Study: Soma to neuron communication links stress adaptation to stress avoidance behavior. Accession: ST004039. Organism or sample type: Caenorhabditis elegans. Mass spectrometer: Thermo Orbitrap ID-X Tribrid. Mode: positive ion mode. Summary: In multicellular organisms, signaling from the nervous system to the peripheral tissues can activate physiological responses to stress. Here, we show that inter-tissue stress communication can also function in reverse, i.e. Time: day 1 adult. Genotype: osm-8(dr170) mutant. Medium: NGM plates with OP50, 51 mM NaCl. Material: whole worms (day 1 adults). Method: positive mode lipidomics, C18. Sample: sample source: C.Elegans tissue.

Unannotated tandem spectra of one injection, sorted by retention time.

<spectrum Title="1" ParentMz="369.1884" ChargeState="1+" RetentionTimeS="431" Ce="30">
<mz>51.8198 70.2080 189.0450</mz>
<intensity>0.912 0.912 1.000</intensity>
</spectrum>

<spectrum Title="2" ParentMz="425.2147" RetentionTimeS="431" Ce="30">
<mz>81.1959 114.1772 254.2491 390.3239</mz>
<intensity>0.959 0.949 1.000 0.965</intensity>
</spectrum>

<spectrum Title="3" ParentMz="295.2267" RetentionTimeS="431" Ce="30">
<mz>96.0629 149.1672 215.9027</mz>
<intensity>0.983 1.000 0.924</intensity>
</spectrum>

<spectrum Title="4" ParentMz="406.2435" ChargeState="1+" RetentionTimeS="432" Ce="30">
<mz>51.0034 66.6394 69.5445 88.1120 204.2342 330.6498</mz>
<intensity>0.375 0.345 0.373 1.000 0.412 0.380</intensity>
</spectrum>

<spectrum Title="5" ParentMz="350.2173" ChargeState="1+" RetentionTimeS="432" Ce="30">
<mz>72.8132 102.7462 123.0800 138.6311 269.1747 297.6738</mz>
<intensity>1.000 0.824 0.803 0.920 0.977 0.886</intensity>
</spectrum>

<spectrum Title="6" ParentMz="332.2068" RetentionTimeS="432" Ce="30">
<mz>63.9792 88.1122 126.0262 139.0752 145.0045</mz>
<intensity>0.326 1.000 0.324 0.408 0.375</intensity>
</spectrum>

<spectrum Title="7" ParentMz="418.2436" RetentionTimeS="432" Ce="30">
<mz>59.0606 74.0960 88.1118 357.7493 373.2165 383.0682</mz>
<intensity>0.311 0.397 1.000 0.298 0.301 0.328</intensity>
</spectrum>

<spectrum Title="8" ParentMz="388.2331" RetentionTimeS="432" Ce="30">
<mz>55.0427 59.0604 88.1120 92.1171</mz>
<intensity>0.139 0.156 1.000 0.133</intensity>
</spectrum>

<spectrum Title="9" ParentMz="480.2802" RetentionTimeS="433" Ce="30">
<mz>61.8625 83.3780 92.2198 112.5760 118.7459 124.8374 129.3546</mz>
<intensity>0.984 0.918 0.957 0.928 0.800 0.875 1.000</intensity>
</spectrum>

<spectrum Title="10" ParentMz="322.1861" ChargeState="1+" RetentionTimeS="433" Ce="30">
<mz>56.6666 66.9599 115.4608 146.7692 242.9519 262.4568 318.9327</mz>
<intensity>0.803 0.854 0.833 0.818 0.909 0.871 1.000</intensity>
</spectrum>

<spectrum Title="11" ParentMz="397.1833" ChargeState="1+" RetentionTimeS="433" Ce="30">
<mz>69.3709 109.9483 111.7999 160.2374 176.4199 327.9566</mz>
<intensity>0.964 0.831 0.791 0.951 0.741 1.000</intensity>
</spectrum>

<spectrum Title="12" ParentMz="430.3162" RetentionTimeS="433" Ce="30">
<mz>77.0195 78.8908 86.0839 88.1121 102.1281 136.9266 275.0127</mz>
<intensity>0.253 0.231 0.236 1.000 0.361 0.257 0.238</intensity>
</spectrum>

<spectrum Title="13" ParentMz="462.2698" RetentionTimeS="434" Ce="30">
<mz>50.9996 88.1120 99.0439 102.1275 173.9453 283.2624</mz>
<intensity>0.357 1.000 0.433 0.562 0.338 0.389</intensity>
</spectrum>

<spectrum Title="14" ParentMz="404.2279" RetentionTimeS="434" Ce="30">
<mz>52.1758 88.1120 106.2934 115.0269 118.5291 157.5466 255.6734 314.0399</mz>
<intensity>0.216 1.000 0.212 0.218 0.249 0.275 0.260 0.240</intensity>
</spectrum>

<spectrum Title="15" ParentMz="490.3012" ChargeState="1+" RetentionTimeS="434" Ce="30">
<mz>88.1116 219.9445 223.8057 228.9703 234.0812 256.2898</mz>
<intensity>1.000 0.229 0.240 0.213 0.201 0.205</intensity>
</spectrum>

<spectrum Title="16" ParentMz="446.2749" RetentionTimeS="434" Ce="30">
<mz>54.1138 88.1120 90.4300 102.1275 111.6865 431.5893</mz>
<intensity>0.226 1.000 0.216 0.315 0.192 0.206</intensity>
</spectrum>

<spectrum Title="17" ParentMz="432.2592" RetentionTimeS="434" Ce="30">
<mz>74.0970 88.1118 99.0445 252.7464</mz>
<intensity>0.330 1.000 0.212 0.212</intensity>
</spectrum>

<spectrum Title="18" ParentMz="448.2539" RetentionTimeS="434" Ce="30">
<mz>88.1119 99.9827 352.0813 424.6670</mz>
<intensity>1.000 0.147 0.151 0.142</intensity>
</spectrum>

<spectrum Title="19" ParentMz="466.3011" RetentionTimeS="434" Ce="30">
<mz>99.0442 205.0752 366.3364 430.4730</mz>
<intensity>0.278 0.213 1.000 0.197</intensity>
</spectrum>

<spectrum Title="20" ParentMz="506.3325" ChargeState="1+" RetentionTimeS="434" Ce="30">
<mz>53.7746 59.9697 88.1121 102.1270 275.6499</mz>
<intensity>0.458 0.364 1.000 0.522 0.434</intensity>
</spectrum>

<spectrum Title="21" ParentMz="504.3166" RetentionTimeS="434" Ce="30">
<mz>83.5122 88.1120 92.1117 92.2858 219.3284 393.2089</mz>
<intensity>0.222 1.000 0.202 0.209 0.195 0.211</intensity>
</spectrum>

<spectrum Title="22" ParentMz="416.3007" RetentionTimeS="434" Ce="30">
<mz>59.0601 88.1121 94.8615 119.0857 179.9072</mz>
<intensity>0.390 1.000 0.311 0.329 0.323</intensity>
</spectrum>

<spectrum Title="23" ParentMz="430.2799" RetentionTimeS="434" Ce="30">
<mz>63.5602 64.1582 71.2008 88.1120 100.9363 111.2287 135.2917 170.5078 220.1151</mz>
<intensity>0.312 0.285 0.296 1.000 0.324 0.307 0.301 0.333 0.332</intensity>
</spectrum>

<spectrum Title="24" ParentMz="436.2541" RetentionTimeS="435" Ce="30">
<mz>51.0814 53.9903 71.0855 73.0851 149.0229 167.0345 194.8405 252.1545</mz>
<intensity>0.106 0.088 0.129 0.112 1.000 0.217 0.119 0.101</intensity>
</spectrum>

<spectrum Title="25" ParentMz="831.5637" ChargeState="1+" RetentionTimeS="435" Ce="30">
<mz>184.0732 185.0766 186.0777</mz>
<intensity>1.000 0.293 0.171</intensity>
</spectrum>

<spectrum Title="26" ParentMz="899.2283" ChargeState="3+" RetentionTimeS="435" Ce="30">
<mz>202.1073 216.1240 284.1857 285.1823 298.2012 426.2779 432.7829 567.3641 574.3724 715.9662 761.1553 768.4722 827.8651 828.1865 851.5457 899.2313 982.5828 1200.7418</mz>
<intensity>0.307 0.527 0.243 0.380 0.428 0.227 0.210 0.244 0.277 0.269 0.263 0.214 0.259 0.445 0.209 1.000 0.258 0.262</intensity>
</spectrum>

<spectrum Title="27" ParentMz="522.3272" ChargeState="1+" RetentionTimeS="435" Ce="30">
<mz>65.9113 83.9306 88.1120 97.0644 123.0801 127.1721 202.9127 243.9255 377.0179 505.1095</mz>
<intensity>0.433 0.472 1.000 0.659 0.644 0.509 0.406 0.409 0.447 0.468</intensity>
</spectrum>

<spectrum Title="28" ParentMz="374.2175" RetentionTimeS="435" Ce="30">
<mz>88.1122 113.0605 164.8865 169.0853 371.2014</mz>
<intensity>1.000 0.323 0.362 0.332 0.414</intensity>
</spectrum>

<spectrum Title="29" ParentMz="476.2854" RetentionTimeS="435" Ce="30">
<mz>53.0746 59.0604 88.1122 102.1280 110.9955</mz>
<intensity>0.545 0.818 1.000 0.645 0.562</intensity>
</spectrum>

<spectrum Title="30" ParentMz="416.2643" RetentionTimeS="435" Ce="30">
<mz>56.8030 59.0604 71.2033 72.5820 88.1121 166.2229 201.9686</mz>
<intensity>0.269 0.263 0.315 0.355 1.000 0.321 0.274</intensity>
</spectrum>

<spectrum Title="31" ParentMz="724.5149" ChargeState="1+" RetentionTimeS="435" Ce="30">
<mz>88.4209 119.0854 121.1010 191.8567</mz>
<intensity>0.260 1.000 0.304 0.279</intensity>
</spectrum>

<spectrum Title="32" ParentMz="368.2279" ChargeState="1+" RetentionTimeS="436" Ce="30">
<mz>82.7740 100.7250 142.3987 181.5600 240.3598 303.0125</mz>
<intensity>0.758 0.756 1.000 0.835 0.875 0.890</intensity>
</spectrum>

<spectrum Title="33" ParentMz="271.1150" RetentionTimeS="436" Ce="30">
<mz>119.1382 163.5703 187.9742 237.7185</mz>
<intensity>1.000 0.823 0.928 0.783</intensity>
</spectrum>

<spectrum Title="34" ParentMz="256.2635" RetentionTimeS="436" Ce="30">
<mz>50.9208 53.7160 55.2360 66.3998 89.3939 121.1018 184.6592 256.2636</mz>
<intensity>0.146 0.153 0.170 0.156 0.134 0.177 0.152 1.000</intensity>
</spectrum>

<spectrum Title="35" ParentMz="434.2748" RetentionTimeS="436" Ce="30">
<mz>59.0604 74.0967 88.1121 165.0004</mz>
<intensity>0.646 0.630 1.000 0.385</intensity>
</spectrum>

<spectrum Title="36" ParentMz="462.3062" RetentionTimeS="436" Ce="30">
<mz>58.0246 88.1119 97.0649 99.0440 102.1275 127.0759 165.9719 197.2529 283.2628 352.9867</mz>
<intensity>0.328 1.000 0.621 0.708 0.432 0.305 0.300 0.294 0.603 0.377</intensity>
</spectrum>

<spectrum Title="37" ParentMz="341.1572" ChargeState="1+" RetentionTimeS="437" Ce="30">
<mz>88.1112 125.9349 142.1111 220.1176 341.1560</mz>
<intensity>0.812 0.675 0.688 0.665 1.000</intensity>
</spectrum>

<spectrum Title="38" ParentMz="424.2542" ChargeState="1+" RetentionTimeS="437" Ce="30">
<mz>67.5884 112.1868 121.7849</mz>
<intensity>0.856 0.769 1.000</intensity>
</spectrum>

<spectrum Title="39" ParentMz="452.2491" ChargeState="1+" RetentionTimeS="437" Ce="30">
<mz>78.5249 89.0600 97.8003 99.2878 101.9865 133.0847 150.3949 219.4406 389.6373</mz>
<intensity>0.879 1.000 0.830 0.723 0.728 0.752 0.829 0.841 0.793</intensity>
</spectrum>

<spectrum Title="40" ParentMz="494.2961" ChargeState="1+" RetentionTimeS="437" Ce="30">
<mz>59.0605 85.0463 97.0649 165.0467 166.2103 491.2803</mz>
<intensity>1.000 0.831 0.821 0.708 0.774 0.878</intensity>
</spectrum>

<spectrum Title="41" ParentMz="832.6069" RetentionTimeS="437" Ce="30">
<mz>184.0731 185.0768 186.0778</mz>
<intensity>1.000 0.111 0.085</intensity>
</spectrum>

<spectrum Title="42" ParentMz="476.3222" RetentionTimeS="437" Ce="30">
<mz>54.7200 59.0604 62.1437 96.3707 102.1270 118.1995 461.0075</mz>
<intensity>0.427 1.000 0.568 0.491 0.595 0.408 0.424</intensity>
</spectrum>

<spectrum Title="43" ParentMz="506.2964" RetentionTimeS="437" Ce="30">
<mz>88.1122 101.0596 228.1959 251.2770</mz>
<intensity>1.000 0.460 0.396 0.352</intensity>
</spectrum>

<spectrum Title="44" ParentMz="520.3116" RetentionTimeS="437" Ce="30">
<mz>74.0255 88.1116 97.0648 102.1273</mz>
<intensity>0.533 1.000 0.642 0.629</intensity>
</spectrum>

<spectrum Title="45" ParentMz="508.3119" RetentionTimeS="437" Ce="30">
<mz>88.1120 97.0642 173.1606 328.6636</mz>
<intensity>1.000 0.631 0.512 0.660</intensity>
</spectrum>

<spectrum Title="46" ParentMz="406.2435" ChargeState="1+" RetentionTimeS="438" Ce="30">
<mz>50.9166 56.0821 59.0522 88.1120</mz>
<intensity>0.611 0.584 0.610 1.000</intensity>
</spectrum>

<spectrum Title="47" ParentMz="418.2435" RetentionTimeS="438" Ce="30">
<mz>54.4534 56.7120 85.2123 88.1120 106.7184 141.2368 171.3555 235.3890 263.9165 310.1120 405.5399</mz>
<intensity>0.396 0.397 0.419 1.000 0.436 0.427 0.420 0.409 0.465 0.434 0.440</intensity>
</spectrum>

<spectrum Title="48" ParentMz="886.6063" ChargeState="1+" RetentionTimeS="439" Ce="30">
<mz>173.8548 184.0729 224.1345 269.9154 367.3332 449.2206 524.5142 664.1039 666.2240</mz>
<intensity>0.063 1.000 0.070 0.077 0.066 0.084 0.068 0.066 0.069</intensity>
</spectrum>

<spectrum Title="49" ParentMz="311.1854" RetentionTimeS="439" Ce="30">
<mz>53.8762 66.9478 72.8727 251.6469 260.0396 302.5355</mz>
<intensity>0.756 0.737 0.879 1.000 0.804 0.765</intensity>
</spectrum>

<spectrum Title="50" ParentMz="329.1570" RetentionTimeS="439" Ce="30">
<mz>83.7049 88.1122 136.5114 213.3325</mz>
<intensity>0.705 0.850 1.000 0.851</intensity>
</spectrum>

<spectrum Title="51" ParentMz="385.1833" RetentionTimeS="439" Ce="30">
<mz>51.0162 59.0605 88.1127 97.0648 102.1273 109.0648 238.1587</mz>
<intensity>0.682 0.500 0.566 0.741 0.456 1.000 0.536</intensity>
</spectrum>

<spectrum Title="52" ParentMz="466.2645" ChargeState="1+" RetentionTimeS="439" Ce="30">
<mz>71.0066 76.1495 91.6298 99.0441 101.2885 226.1274</mz>
<intensity>0.724 0.684 0.667 1.000 0.760 0.703</intensity>
</spectrum>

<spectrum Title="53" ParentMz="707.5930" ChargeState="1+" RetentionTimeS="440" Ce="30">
<mz>123.1172 140.1433 200.8717 258.1708 308.1610 368.3513 405.7731 423.3226 568.4553 707.5965</mz>
<intensity>0.111 0.209 0.065 0.072 0.071 0.861 0.076 0.275 0.108 1.000</intensity>
</spectrum>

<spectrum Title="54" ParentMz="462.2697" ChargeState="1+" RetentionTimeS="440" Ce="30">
<mz>88.1119 102.1279 182.8792 244.9381 347.3855</mz>
<intensity>1.000 0.651 0.348 0.341 0.358</intensity>
</spectrum>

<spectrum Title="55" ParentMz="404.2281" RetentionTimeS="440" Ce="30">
<mz>51.6981 53.5639 59.0604 63.4418 68.8331 88.1122 90.8740 110.6911</mz>
<intensity>0.235 0.264 0.372 0.253 0.269 1.000 0.275 0.262</intensity>
</spectrum>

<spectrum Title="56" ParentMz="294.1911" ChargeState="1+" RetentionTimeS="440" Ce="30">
<mz>75.8699 179.7927 253.5268</mz>
<intensity>0.936 0.946 1.000</intensity>
</spectrum>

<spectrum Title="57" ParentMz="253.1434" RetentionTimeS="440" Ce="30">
<mz>59.9435 112.8603 115.0748 196.8686 253.1404</mz>
<intensity>0.832 0.849 1.000 0.774 0.984</intensity>
</spectrum>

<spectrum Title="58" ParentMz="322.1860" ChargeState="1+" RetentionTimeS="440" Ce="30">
<mz>50.0116 83.0489 111.0799 142.0366 315.0834</mz>
<intensity>0.895 0.811 0.937 0.938 1.000</intensity>
</spectrum>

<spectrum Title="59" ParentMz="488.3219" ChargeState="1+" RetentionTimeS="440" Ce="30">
<mz>55.9258 59.0603 74.0961 88.1120 102.1272</mz>
<intensity>0.331 0.671 0.450 1.000 0.433</intensity>
</spectrum>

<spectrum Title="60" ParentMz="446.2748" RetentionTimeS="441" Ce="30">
<mz>59.0605 88.1118 105.0974 176.1305</mz>
<intensity>0.316 1.000 0.227 0.185</intensity>
</spectrum>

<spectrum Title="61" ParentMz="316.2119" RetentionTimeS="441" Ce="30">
<mz>52.1799 52.6114 53.0637 64.7537 102.0912 297.5198 316.2088</mz>
<intensity>0.606 0.624 0.755 0.586 0.833 0.598 1.000</intensity>
</spectrum>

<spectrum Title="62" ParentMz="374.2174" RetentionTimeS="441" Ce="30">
<mz>74.0963 88.1121 91.1002 101.0596 198.2485 278.3042</mz>
<intensity>0.419 1.000 0.391 0.358 0.388 0.330</intensity>
</spectrum>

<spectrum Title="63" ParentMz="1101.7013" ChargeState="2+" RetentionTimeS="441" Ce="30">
<mz>166.1595 167.1618 284.1855 285.1792 314.2286 485.2804 1083.7227 1084.2108 1084.7029 1977.5460 2001.2733 2002.2831 2003.2146</mz>
<intensity>0.213 0.047 0.065 0.057 0.045 0.060 0.643 1.000 0.511 0.051 0.110 0.159 0.082</intensity>
</spectrum>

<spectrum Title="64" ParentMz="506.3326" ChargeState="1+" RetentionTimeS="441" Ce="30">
<mz>80.9725 88.1119 91.9993 193.1397 197.1192 323.0697 345.2808</mz>
<intensity>0.259 1.000 0.272 0.278 0.375 0.270 0.253</intensity>
</spectrum>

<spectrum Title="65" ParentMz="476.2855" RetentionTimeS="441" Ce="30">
<mz>59.0602 65.9234 74.0965 88.1121</mz>
<intensity>1.000 0.561 0.646 0.985</intensity>
</spectrum>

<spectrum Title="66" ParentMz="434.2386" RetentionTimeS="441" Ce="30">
<mz>70.9202 88.1121 97.0648 99.0439 103.0492 123.0800 395.9093 405.7824</mz>
<intensity>0.362 1.000 0.414 0.382 0.365 0.356 0.337 0.339</intensity>
</spectrum>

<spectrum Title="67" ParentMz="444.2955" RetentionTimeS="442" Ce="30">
<mz>88.1119 110.9986</mz>
<intensity>1.000 0.485</intensity>
</spectrum>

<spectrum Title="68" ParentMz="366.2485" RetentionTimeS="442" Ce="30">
<mz>67.3475 78.4703 119.4228 167.9614 284.2949 346.5625</mz>
<intensity>0.206 0.237 0.214 0.238 1.000 0.226</intensity>
</spectrum>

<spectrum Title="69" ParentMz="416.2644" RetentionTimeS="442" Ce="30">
<mz>56.5334 56.7484 67.4191 68.9632 88.1121 117.5605 126.1830 184.5287 246.9203</mz>
<intensity>0.272 0.260 0.304 0.264 1.000 0.237 0.258 0.274 0.262</intensity>
</spectrum>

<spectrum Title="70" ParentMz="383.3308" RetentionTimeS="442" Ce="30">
<mz>88.1122 164.0209 210.1522 383.3303</mz>
<intensity>0.456 0.198 0.217 1.000</intensity>
</spectrum>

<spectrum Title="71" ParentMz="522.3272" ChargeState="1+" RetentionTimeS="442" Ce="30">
<mz>88.1122 96.3931 463.4409</mz>
<intensity>1.000 0.393 0.457</intensity>
</spectrum>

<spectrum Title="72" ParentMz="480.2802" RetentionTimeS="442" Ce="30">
<mz>59.0604 88.1121 136.8636 392.1991 434.9131</mz>
<intensity>0.551 1.000 0.465 0.513 0.441</intensity>
</spectrum>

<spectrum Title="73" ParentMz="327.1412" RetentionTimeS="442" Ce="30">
<mz>50.7904 54.1517 57.4078 74.0838 88.1123 199.9672</mz>
<intensity>0.812 0.719 0.822 0.717 1.000 0.742</intensity>
</spectrum>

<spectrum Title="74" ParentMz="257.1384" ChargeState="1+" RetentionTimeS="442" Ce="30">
<mz>73.9228</mz>
<intensity>1.000</intensity>
</spectrum>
